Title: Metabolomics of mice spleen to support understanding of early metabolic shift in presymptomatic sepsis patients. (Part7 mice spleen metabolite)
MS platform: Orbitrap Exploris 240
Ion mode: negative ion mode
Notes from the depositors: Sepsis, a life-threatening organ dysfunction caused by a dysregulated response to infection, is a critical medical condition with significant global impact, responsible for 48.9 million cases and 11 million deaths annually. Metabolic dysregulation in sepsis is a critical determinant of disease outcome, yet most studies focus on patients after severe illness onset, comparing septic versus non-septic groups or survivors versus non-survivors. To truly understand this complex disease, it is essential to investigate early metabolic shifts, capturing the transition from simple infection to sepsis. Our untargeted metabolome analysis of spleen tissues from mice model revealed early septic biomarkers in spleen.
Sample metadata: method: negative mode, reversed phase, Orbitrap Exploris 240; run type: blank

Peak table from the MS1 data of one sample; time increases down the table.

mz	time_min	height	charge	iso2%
218.868	10.27	2.5e4	-	-
556.720	10.28	4.4e4	-	-
75.009	10.28	3.4e4	-	-
292.883	10.29	3.6e4	-	-
191.946	10.29	3.1e4	-	-
130.940	10.29	2.8e4	-	-
860.675	10.29	2.7e4	-	-
137.896	10.29	2.7e4	-	-
530.792	10.30	3.5e4	-	-
299.259	10.30	3.2e4	-	-
159.887	10.30	3.1e4	-	-
236.920	10.30	2.7e4	-	-
294.869	10.31	4.8e4	-	-
444.182	10.31	3.7e4	-	-
398.887	10.31	3.5e4	-	-
434.153	10.31	3.0e4	-	-
231.924	10.31	2.8e4	-	-
557.871	10.32	3.8e4	-	-
463.890	10.32	3.5e4	-	-
212.922	10.32	3.4e4	-	-
414.851	10.32	3.2e4	-	-
402.851	10.32	2.6e4	-	-
306.908	10.33	3.5e4	-	-
274.960	10.33	3.5e4	-	-
214.926	10.33	3.3e4	-	-
337.875	10.33	3.2e4	-	-
208.977	10.33	3.0e4	-	-
141.868	10.33	2.7e4	-	-
579.810	10.34	3.7e4	-	-
178.904	10.34	3.6e4	-	-
262.888	10.35	3.7e4	-	-
483.792	10.35	2.7e4	-	-
544.818	10.37	3.4e4	-	-
517.779	10.37	3.3e4	-	-
488.808	10.37	3.0e4	-	-
262.858	10.38	3.2e4	-	-
302.874	10.38	3.1e4	-	-
261.889	10.38	3.1e4	-	-
225.905	10.38	3.0e4	-	-
426.104	10.38	2.3e4	-	-
